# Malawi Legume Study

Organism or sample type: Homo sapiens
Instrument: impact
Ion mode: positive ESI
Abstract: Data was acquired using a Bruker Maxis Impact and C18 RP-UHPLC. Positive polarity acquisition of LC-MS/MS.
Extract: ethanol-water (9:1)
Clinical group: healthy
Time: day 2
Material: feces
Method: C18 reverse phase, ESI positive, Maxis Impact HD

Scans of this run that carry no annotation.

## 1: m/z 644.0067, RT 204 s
152.886 5
167.093 4
168.974 4
169.142 4
210.987 4
212.916 4
217.078 5
217.146 4
250.988 7
251.956 4
300.990 4
401.835 5
424.123 4
458.487 5
488.367 5
522.951 5
546.606 4
562.016 4
566.963 5
582.022 4
587.375 4
602.020 18
603.034 6
614.113 5
627.473 6
640.994 10
642.074 4
644.014 100

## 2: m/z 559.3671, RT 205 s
116.071 12
116.107 19
123.077 6
158.118 100
159.120 11
233.154 5
522.344 16
523.347 5
540.356 15

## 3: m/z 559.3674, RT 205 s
116.070 8
116.108 16
123.080 6
158.118 100
159.122 8
233.157 5
522.344 21
540.354 17
541.359 7
559.369 9

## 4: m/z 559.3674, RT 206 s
116.071 7
116.106 12
123.080 6
158.118 100
159.122 9
522.341 16
523.348 6
540.354 20
541.359 8
559.362 8

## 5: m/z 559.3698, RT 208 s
116.071 8
116.106 20
123.081 8
158.118 100
159.119 7
522.343 14
523.343 4
540.354 13
559.367 5

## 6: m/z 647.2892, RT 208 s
133.050 14
145.046 9
166.132 9
185.012 13
198.030 11
200.049 9
201.005 14
203.176 11
219.022 12
261.018 13
266.203 11
279.041 13
281.241 10
381.071 27
423.070 17
423.355 11
424.094 14
437.070 14
441.082 20
442.091 13
463.211 11
497.083 16
557.098 17
616.227 11
616.709 12
644.011 100
645.014 31
647.287 82

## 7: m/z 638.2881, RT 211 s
129.056 28
133.050 20
152.891 13
164.064 13
170.998 14
198.020 14
219.016 13
219.034 14
221.166 15
229.151 17
277.036 15
279.035 47
283.875 15
335.022 14
347.029 18
423.358 33
481.091 34
499.098 18
522.130 15
557.523 16
559.121 40
578.109 17
578.161 13
584.115 15
602.025 30
630.272 14
635.302 25
638.290 100

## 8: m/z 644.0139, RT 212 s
85.030 3
145.056 4
156.061 2
168.962 3
189.043 3
216.134 3
216.873 3
245.930 3
286.949 4
303.167 3
311.950 3
333.981 3
361.894 3
400.956 4
412.946 3
467.242 3
495.011 3
516.175 3
524.831 3
531.507 3
586.071 3
601.919 3
602.018 9
603.030 3
641.003 22
641.504 10
642.497 3
644.008 100

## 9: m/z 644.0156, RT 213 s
104.053 4
222.024 4
252.107 4
256.211 5
279.049 4
345.018 7
351.958 4
373.067 4
385.947 4
415.140 4
416.910 5
426.965 4
452.058 4
475.182 4
498.989 4
517.993 7
529.331 4
584.014 5
602.021 17
603.031 4
615.739 5
622.039 4
641.005 22
641.124 4
641.355 5
641.470 4
641.520 8
644.011 100

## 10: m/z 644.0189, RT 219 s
145.102 21
162.059 17
169.099 26
171.016 26
207.099 19
287.952 25
312.951 17
330.939 23
380.118 17
424.921 19
458.000 21
500.994 19
501.207 20
520.737 19
520.968 21
526.274 26
527.279 22
536.532 20
542.916 17
546.262 21
565.069 23
582.011 45
583.022 18
592.166 21
602.018 43
626.291 18
641.007 100
641.510 30

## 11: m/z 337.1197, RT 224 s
119.087 44
136.919 42
156.959 38
157.068 47
194.950 42
196.896 58
205.040 40
211.245 71
220.102 49
228.032 100
238.859 58
240.086 71
246.078 58
263.152 44
267.889 58
271.030 56
272.917 64
276.896 67
284.868 53
292.899 62
293.205 51
302.061 44
313.204 51
314.013 53
315.889 49
320.104 49
330.923 64
331.213 89

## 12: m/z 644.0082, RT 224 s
220.032 3
238.127 3
245.905 3
247.933 3
290.836 3
299.109 4
316.694 3
325.111 3
372.051 4
395.002 4
437.652 3
498.038 4
502.246 3
503.130 3
515.208 4
520.243 4
529.656 3
533.233 3
538.269 4
545.214 3
555.495 3
579.858 3
595.825 3
601.998 4
602.036 4
641.004 25
641.506 4
644.008 100

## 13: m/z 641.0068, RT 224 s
218.996 16
241.103 12
248.940 11
271.204 12
278.972 11
288.938 17
289.885 12
308.086 12
310.120 11
337.102 11
424.799 12
464.878 16
477.828 12
488.040 12
499.999 13
505.229 18
518.018 30
529.306 12
546.031 12
573.145 12
584.047 12
601.010 26
602.028 32
606.806 12
620.950 12
622.040 26
627.399 13
641.002 100

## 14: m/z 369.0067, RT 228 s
172.083 52
193.910 45
204.940 66
225.972 50
229.920 83
230.897 43
243.939 50
244.927 47
271.925 48
275.152 47
279.953 43
309.002 48
323.172 47
328.379 90
338.723 45
344.116 69
348.014 85
349.005 95
351.019 50
360.006 100

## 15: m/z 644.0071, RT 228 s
151.056 4
153.022 4
162.919 5
181.100 4
257.137 5
292.942 6
293.065 4
293.169 5
295.209 4
331.955 4
339.221 4
350.040 4
361.292 5
435.988 5
446.664 5
454.796 5
459.235 4
496.993 5
507.051 4
540.001 9
542.008 4
546.866 7
583.216 4
602.027 15
603.010 7
611.758 7
640.995 12
644.012 100

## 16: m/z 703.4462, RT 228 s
83.047 6
116.107 13
123.080 7
127.075 6
158.117 95
159.120 12
233.153 5
522.341 23
523.345 4
540.355 24
541.355 8
558.364 100
559.367 27
560.374 12
644.008 15
645.399 4
703.454 9

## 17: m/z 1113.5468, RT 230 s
174.055 9
207.068 12
215.186 10
285.073 10
297.042 10
346.781 9
347.094 10
363.182 9
394.098 11
435.517 11
474.499 10
523.126 29
564.077 12
598.961 9
622.031 11
689.255 17
725.228 16
763.662 9
772.927 10
781.249 12
796.718 11
797.366 10
928.839 12
1011.489 12
1021.963 10
1026.126 14
1090.377 11
1113.556 100

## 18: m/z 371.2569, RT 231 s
81.072 33
99.080 34
185.005 38
205.048 47
229.925 36
235.244 39
246.924 75
247.932 100
251.138 39
254.921 55
271.282 41
271.934 51
287.941 33
298.997 34
299.991 32
306.990 35
316.943 38
328.682 39
329.008 80
329.710 40
330.904 38
338.996 69
340.136 33
349.011 59
351.965 35
358.009 40
371.254 89

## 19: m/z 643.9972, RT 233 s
136.919 22
141.091 24
194.972 23
239.172 26
245.017 32
267.168 22
268.992 22
271.197 23
331.951 38
388.078 22
415.323 29
433.327 47
440.092 30
459.998 31
466.068 26
468.254 28
484.357 22
538.010 26
561.545 31
562.006 32
578.924 26
595.174 25
602.017 58
619.946 32
627.313 25
640.694 27
641.002 100
641.509 56

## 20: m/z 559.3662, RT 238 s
116.071 5
116.106 18
123.081 9
158.118 100
159.119 7
522.341 12
523.350 5
540.354 13
559.366 5

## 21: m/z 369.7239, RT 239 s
83.048 34
99.079 12
115.075 34
116.105 15
124.086 14
127.074 24
158.118 72
204.970 18
212.916 18
247.935 23
269.943 19
276.989 14
295.244 14
298.004 25
307.051 12
308.696 12
313.887 14
313.957 14
319.729 18
329.969 13
346.835 13
346.969 13
348.685 16
349.008 22
369.723 100

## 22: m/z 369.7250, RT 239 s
116.108 20
120.983 19
138.994 27
149.942 19
158.118 72
159.120 32
205.962 22
208.966 25
247.934 51
276.934 19
285.941 29
297.981 20
311.937 18
329.680 22
348.666 22
348.737 35
348.998 30
355.919 27
368.202 21
369.723 100

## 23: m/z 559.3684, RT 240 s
116.070 11
116.106 21
123.080 6
158.118 100
159.120 13
522.340 12
523.339 5
540.355 20
541.351 5
559.363 10

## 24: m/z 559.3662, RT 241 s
98.094 4
116.071 6
116.106 25
123.081 6
158.118 100
159.120 6
522.347 12
540.356 13
541.354 5
559.367 8

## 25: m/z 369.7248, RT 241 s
75.025 21
83.049 71
116.074 17
116.108 21
127.076 36
142.067 17
158.118 100
204.972 30
209.083 20
247.931 59
285.951 20
300.318 18
307.999 24
313.941 29
328.989 20
331.961 18
340.220 17
345.093 17
349.000 24
352.902 22
353.966 21
355.268 42
357.868 19
358.010 53
360.781 34
369.723 93

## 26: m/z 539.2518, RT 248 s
86.094 11
203.172 11
240.185 17
333.038 14
351.137 14
354.173 13
357.224 11
359.139 14
389.146 15
396.109 13
400.988 17
401.192 12
408.148 12
408.168 13
429.143 12
431.105 15
444.215 15
447.195 12
448.171 14
473.161 12
486.199 14
494.003 19
502.235 68
503.235 14
519.411 12
520.245 53
521.246 12
539.250 100

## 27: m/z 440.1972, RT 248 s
86.096 6
115.093 5
117.031 6
117.990 8
145.025 27
175.046 9
177.054 100
178.060 11
189.075 6
238.033 5
266.930 7
293.047 7
303.125 6
307.106 6
308.070 5
325.112 5
338.238 7
351.085 7
373.052 6
385.302 5
388.056 7
398.230 5
399.474 9
402.323 9
411.852 5
417.271 7
420.180 5
422.163 7

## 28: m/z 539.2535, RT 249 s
174.026 12
198.083 17
205.979 12
232.147 24
239.043 12
245.067 19
247.120 16
264.028 13
275.900 12
303.185 16
311.221 22
360.246 13
390.208 19
410.995 18
411.405 17
459.186 17
461.525 16
472.038 14
477.082 12
502.227 73
503.236 14
504.246 21
509.471 13
519.164 13
520.243 96
520.727 13
521.252 100
522.229 17

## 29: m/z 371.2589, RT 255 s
125.995 37
172.017 34
193.963 40
212.915 78
243.942 42
247.933 67
254.919 69
272.808 33
288.989 47
313.947 40
321.054 67
328.095 34
328.691 39
338.694 34
338.997 34
348.002 48
348.413 54
349.000 83
350.005 60
350.937 38
351.001 36
351.948 44
353.249 97
354.254 68
358.009 76
362.361 36
369.192 48
371.262 100

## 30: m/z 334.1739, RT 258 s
125.024 35
133.018 31
133.098 56
149.060 43
154.941 56
155.126 43
161.132 50
161.999 61
171.117 33
177.010 35
180.982 67
209.023 35
227.031 39
228.134 48
238.986 46
242.074 33
258.922 35
278.108 33
287.212 48
290.907 63
295.245 48
307.154 100
309.931 41
324.874 52
325.112 39
329.120 39
331.208 54
332.150 48

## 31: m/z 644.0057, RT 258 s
116.077 33
117.033 39
183.992 38
196.907 32
247.985 32
269.107 32
274.118 33
299.137 30
333.947 51
354.077 43
384.353 41
444.107 41
446.193 40
452.975 32
481.507 33
512.829 33
523.284 39
526.256 51
535.982 38
570.755 34
580.986 32
581.938 34
582.301 60
602.035 49
622.029 45
624.354 35
640.904 41
640.997 100

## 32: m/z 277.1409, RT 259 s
98.986 7
99.988 12
144.065 13
163.083 10
173.095 7
188.934 7
206.975 13
207.054 9
235.959 7
247.086 7
248.888 6
250.883 5
277.141 100

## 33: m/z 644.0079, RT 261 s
175.150 4
177.084 4
267.210 3
299.068 3
299.130 3
304.879 3
350.289 3
364.970 5
381.303 3
384.745 5
397.894 3
406.270 3
423.136 4
524.059 3
537.459 4
544.306 3
546.524 3
558.736 4
581.103 4
602.028 11
603.010 4
603.327 4
617.983 5
640.797 4
641.006 27
641.514 10
642.503 3
644.010 100

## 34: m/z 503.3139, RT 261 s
81.071 8
117.996 7
126.025 9
201.165 7
219.941 8
234.075 6
267.037 10
275.133 11
303.106 9
326.907 6
334.169 8
334.993 6
352.166 7
355.050 6
382.010 9
401.969 10
415.037 7
438.270 7
439.210 9
440.095 8
445.888 11
465.281 8
466.460 8
476.194 11
479.976 7
488.233 8
498.376 8
503.318 100

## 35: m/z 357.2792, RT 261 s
86.096 5
95.085 5
101.058 6
107.085 7
109.029 6
121.102 11
135.114 6
147.117 6
148.111 8
161.138 5
175.140 6
182.211 8
189.164 8
193.114 5
195.135 5
218.197 5
229.194 7
274.025 6
275.203 5
279.036 6
281.025 7
314.145 5
325.069 7
332.954 6
334.676 7
355.101 6
355.269 7
357.279 100

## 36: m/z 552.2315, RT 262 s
77.916 8
109.101 9
124.014 7
172.945 10
185.052 9
222.105 8
283.132 10
332.141 8
362.217 8
370.103 11
395.227 43
413.238 18
415.223 9
422.394 8
423.067 9
430.130 12
432.247 14
432.287 11
452.253 8
455.307 11
493.196 14
494.137 11
494.190 8
512.205 9
513.289 8
516.484 11
529.215 100
530.219 21

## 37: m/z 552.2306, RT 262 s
175.118 11
219.007 11
245.156 12
299.146 15
305.201 11
308.119 11
323.238 10
395.231 40
396.229 18
413.237 50
414.250 12
431.251 27
449.260 13
450.277 22
457.478 12
493.193 40
503.616 13
511.121 12
511.206 46
512.174 11
512.238 11
529.147 15
529.218 100
530.203 16
531.212 23
532.260 12
547.229 12
549.225 11

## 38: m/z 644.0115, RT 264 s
115.090 6
132.974 4
136.918 4
189.007 4
197.068 5
291.139 5
309.073 4
328.011 5
331.078 4
388.023 4
413.230 5
424.201 5
483.591 5
489.201 5
522.862 5
529.209 6
536.215 5
544.077 5
559.030 5
572.107 4
577.993 5
590.334 4
599.537 5
602.017 7
612.310 6
641.011 5
641.503 12
644.008 100

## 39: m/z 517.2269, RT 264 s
119.077 9
136.121 7
140.134 6
142.938 100
144.936 8
153.155 9
159.115 7
191.023 7
213.057 6
213.941 9
214.958 10
228.936 7
264.160 13
286.896 15
290.091 7
299.192 15
317.093 7
370.154 7
383.013 6
398.138 10
408.912 9
409.469 7
430.128 7
436.155 8
442.681 7
456.997 12
487.541 9
492.527 7

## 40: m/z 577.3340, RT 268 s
75.046 7
95.072 9
193.002 7
245.054 9
253.073 8
257.208 8
288.155 8
293.869 9
306.159 10
317.222 8
339.905 7
361.020 12
417.815 8
422.871 8
431.247 9
450.292 7
454.063 8
466.025 8
474.558 9
498.241 10
499.235 7
505.277 11
529.248 8
530.241 7
553.151 8
574.402 10
575.334 8
577.327 100

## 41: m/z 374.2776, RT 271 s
145.099 4
159.117 7
185.132 8
199.148 6
213.163 5
227.180 7
239.180 13
245.154 10
247.167 4
254.202 11
273.188 6
337.254 4
355.264 100
356.266 32
374.276 10

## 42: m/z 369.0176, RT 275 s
107.002 46
133.059 54
161.097 66
191.090 52
227.108 62
234.138 70
243.938 62
245.935 78
247.928 100
292.052 80
294.134 48
308.170 52
309.984 58
318.235 62
319.201 52
328.999 54
333.063 74
335.054 82
337.136 50
337.986 58
348.019 56
348.779 94
349.991 68
351.126 54
359.251 56
367.145 86
367.273 52

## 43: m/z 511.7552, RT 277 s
237.028 5
261.031 4
279.039 14
293.023 5
335.029 6
425.097 9
481.085 17
491.242 9
491.741 9
500.247 100
500.748 58
501.252 18
501.752 8
511.753 10

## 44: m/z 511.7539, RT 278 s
237.031 6
261.030 5
279.039 18
280.060 4
425.097 8
481.082 17
482.088 7
491.245 11
491.744 5
500.247 100
500.749 50
501.249 20
502.255 4
511.754 7

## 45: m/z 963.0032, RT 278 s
129.056 14
145.045 9
147.065 18
245.061 9
273.059 9
299.065 9
331.099 77
332.104 14
349.115 12
361.076 21
379.082 9
391.111 9
415.119 21
416.125 11
423.361 34
427.122 15
441.364 14
445.130 29
489.122 24
507.136 100
508.129 14
509.148 12
525.143 19
757.839 9
831.493 11
854.440 10
959.498 10
963.013 30

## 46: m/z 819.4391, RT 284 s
153.011 16
164.936 19
199.053 17
269.062 20
290.124 16
299.073 46
339.014 17
343.187 17
356.214 17
361.076 100
362.082 19
371.149 20
379.091 26
385.407 17
394.650 23
414.953 20
437.879 20
442.213 18
498.921 21
509.425 17
572.610 16
721.322 19
724.767 17
742.095 16
745.179 17
748.810 18
797.169 17
817.438 16

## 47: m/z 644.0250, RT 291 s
99.986 18
147.032 24
215.145 19
219.033 25
231.955 31
305.944 28
314.949 18
344.972 18
350.237 24
355.218 21
379.050 24
397.003 21
408.038 32
420.025 18
433.325 24
437.238 19
443.176 19
455.997 24
494.977 23
511.000 17
518.420 26
561.089 18
590.467 17
595.129 17
602.024 100
603.130 17
640.971 18
641.983 37

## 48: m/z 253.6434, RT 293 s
95.082 8
109.104 11
112.994 8
117.995 11
147.114 8
161.132 8
169.085 10
178.085 11
187.105 10
195.109 11
196.120 24
204.114 7
206.116 18
210.126 10
211.012 10
212.933 8
215.120 36
219.894 9
224.126 100
233.130 35
234.136 8
235.843 9
236.126 7
239.180 13
245.116 7
245.139 9
250.939 8
252.127 7

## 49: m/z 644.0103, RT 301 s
86.099 7
99.983 7
129.101 7
145.053 12
183.145 7
278.272 8
317.065 7
339.272 7
340.085 9
362.273 8
363.213 10
375.149 10
418.082 10
429.327 8
459.955 11
469.160 7
527.317 9
554.519 8
567.195 9
584.990 9
592.343 7
602.019 12
631.771 9
637.977 11
641.013 13
641.510 12
642.166 9
644.013 100

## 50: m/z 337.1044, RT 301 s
141.020 3
143.001 4
163.001 4
167.085 5
180.957 5
205.113 5
212.026 4
255.037 5
277.076 3
285.221 4
289.144 5
293.129 4
297.043 4
297.188 3
311.953 4
314.060 6
331.210 12
335.222 11
335.285 6
337.104 100

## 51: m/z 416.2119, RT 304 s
85.026 8
91.050 10
117.075 8
119.086 100
120.064 8
129.053 7
135.086 30
136.086 14
136.875 6
182.999 7
185.035 6
189.156 6
229.107 8
268.266 7
269.164 8
281.142 12
285.925 14
313.181 10
314.125 7
322.892 9
324.082 9
325.216 6
331.221 7
361.155 7
381.306 6
395.212 8
396.298 9
401.240 7
